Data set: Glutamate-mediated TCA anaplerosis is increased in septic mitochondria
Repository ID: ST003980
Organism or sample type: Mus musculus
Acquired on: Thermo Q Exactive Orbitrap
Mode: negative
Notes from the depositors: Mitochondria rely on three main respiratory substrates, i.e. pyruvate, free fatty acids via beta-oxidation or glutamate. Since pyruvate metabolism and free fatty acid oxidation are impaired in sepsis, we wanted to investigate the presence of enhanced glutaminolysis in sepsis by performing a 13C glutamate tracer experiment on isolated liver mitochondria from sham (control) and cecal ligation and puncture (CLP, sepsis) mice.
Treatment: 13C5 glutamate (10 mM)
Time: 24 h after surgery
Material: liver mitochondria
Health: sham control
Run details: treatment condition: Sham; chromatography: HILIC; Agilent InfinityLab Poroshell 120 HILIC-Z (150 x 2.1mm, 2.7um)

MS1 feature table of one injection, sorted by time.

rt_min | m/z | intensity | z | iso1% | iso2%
13.71 | 202.072 | 2.3e5 | - | - | -
13.72 | 321.131 | 9.9e5 | 1 | 15 | -
13.72 | 167.070 | 9.3e5 | 2 | 18 | -
13.72 | 112.986 | 8.7e5 | - | - | -
13.72 | 477.105 | 6.0e5 | 1 | 19 | -
13.72 | 380.150 | 3.6e5 | - | - | -
13.72 | 145.075 | 3.4e5 | - | - | -
13.72 | 336.150 | 3.3e5 | - | - | -
13.73 | 245.151 | 4.7e5 | 1 | 15 | -
13.74 | 379.124 | 3.5e6 | 1 | 15 | -
13.74 | 214.182 | 2.5e6 | - | - | -
13.74 | 247.058 | 4.2e5 | - | - | -
13.74 | 313.139 | 3.3e5 | - | - | -
13.75 | 114.056 | 2.6e5 | - | - | -
13.75 | 357.128 | 2.4e5 | 1 | 22 | -
13.76 | 262.077 | 2.6e5 | - | - | -
13.77 | 275.089 | 2.6e6 | 1 | 12 | -
13.78 | 243.063 | 1.2e6 | 1 | 11 | -
13.78 | 280.106 | 2.9e5 | - | - | -
13.78 | 113.036 | 2.3e5 | - | - | -
13.79 | 402.116 | 3.0e5 | - | - | -
13.80 | 122.025 | 9.8e5 | - | - | -
13.80 | 499.087 | 4.0e5 | - | - | -
13.82 | 825.222 | 5.1e5 | 1 | 28 | -
13.84 | 423.101 | 4.1e6 | 1 | 15 | 2
13.84 | 214.182 | 3.1e6 | - | - | -
13.84 | 189.566 | 1.0e6 | - | - | -
13.84 | 117.056 | 7.0e5 | - | - | -
13.84 | 136.041 | 4.7e5 | - | - | -
13.84 | 283.056 | 3.2e5 | - | - | -
13.84 | 151.063 | 2.7e5 | - | - | -
13.90 | 135.012 | 2.5e5 | - | - | -
13.91 | 445.083 | 5.3e5 | - | - | -
13.91 | 127.040 | 2.3e5 | - | - | -
13.92 | 112.986 | 1.3e6 | - | - | -
13.92 | 228.197 | 1.1e6 | - | - | -
13.92 | 169.049 | 6.3e5 | - | - | -
13.92 | 119.035 | 3.3e5 | - | - | -
13.92 | 423.163 | 2.7e5 | 1 | 18 | -
13.92 | 379.127 | 2.6e5 | - | - | -
13.93 | 162.889 | 2.0e5 | - | - | -
13.94 | 118.030 | 3.9e5 | - | - | -
13.95 | 151.063 | 2.9e5 | - | - | -
13.95 | 164.889 | 2.6e5 | - | - | -
13.98 | 521.069 | 3.3e5 | 1 | 20 | -
13.99 | 421.077 | 2.1e5 | - | - | -
14.01 | 439.066 | 1.3e6 | 1 | 16 | 3
14.01 | 819.205 | 2.4e5 | - | - | -
14.02 | 217.004 | 1.4e6 | - | - | -
14.03 | 841.186 | 2.0e5 | - | - | -
14.05 | 190.055 | 3.9e6 | 1 | 7 | 4
14.05 | 214.182 | 2.6e6 | - | - | -
14.05 | 151.063 | 2.8e5 | - | - | -
14.06 | 189.009 | 2.4e5 | - | - | -
14.06 | 142.051 | 2.1e5 | - | - | -
14.08 | 96.960 | 3.4e6 | - | - | -
14.11 | 437.188 | 2.8e5 | - | - | -
14.12 | 133.015 | 2.6e6 | - | - | -
14.12 | 432.060 | 4.9e5 | 1 | 10 | -
14.12 | 139.007 | 3.3e5 | - | - | -
14.12 | 473.165 | 2.7e5 | 1 | 26 | 32
14.13 | 433.057 | 1.0e6 | - | - | -
14.13 | 185.044 | 8.5e5 | - | - | -
14.13 | 227.091 | 2.4e5 | - | - | -
14.16 | 181.010 | 5.6e5 | - | - | -
14.17 | 145.087 | 1.7e6 | - | - | -
14.17 | 119.035 | 3.2e5 | - | - | -
14.18 | 137.028 | 2.7e6 | - | - | -
14.18 | 110.976 | 9.7e5 | - | - | -
14.22 | 223.021 | 1.8e6 | - | - | -
14.22 | 115.004 | 3.9e5 | - | - | -
14.27 | 305.024 | 5.9e5 | 1 | 10 | -
14.27 | 147.030 | 4.7e5 | - | - | -
14.27 | 119.035 | 3.1e5 | - | - | -
14.27 | 129.020 | 2.9e5 | - | - | -
14.27 | 108.996 | 2.3e5 | - | - | -
14.27 | 156.991 | 2.1e5 | - | - | -
14.31 | 246.982 | 3.5e5 | - | - | -
14.31 | 263.013 | 3.0e5 | - | - | -
14.32 | 279.099 | 3.6e6 | 1 | 14 | -
14.32 | 152.047 | 3.1e5 | - | - | -
14.32 | 119.035 | 2.6e5 | - | - | -
14.38 | 122.025 | 1.1e6 | - | - | -
14.38 | 127.002 | 9.4e5 | - | - | -
14.38 | 316.189 | 2.2e5 | 1 | 19 | -
14.42 | 139.007 | 4.4e5 | - | - | -
14.42 | 161.082 | 3.9e5 | 1 | 9 | -
14.47 | 151.063 | 2.8e5 | - | - | -
14.47 | 307.131 | 2.2e5 | - | - | -
14.48 | 94.981 | 2.6e5 | - | - | -
14.51 | 293.115 | 3.9e6 | 1 | 15 | -
14.51 | 565.049 | 3.9e5 | 1 | 17 | -
14.52 | 315.097 | 1.0e6 | 1 | 16 | -
14.52 | 301.081 | 6.1e5 | 1 | 15 | -
14.53 | 261.089 | 6.4e5 | 1 | 15 | -
14.54 | 164.072 | 2.5e5 | - | - | -
14.55 | 193.074 | 1.1e6 | - | - | -
14.55 | 346.057 | 3.7e5 | - | - | -
14.55 | 119.035 | 2.8e5 | - | - | -
14.55 | 292.042 | 2.5e5 | - | - | -
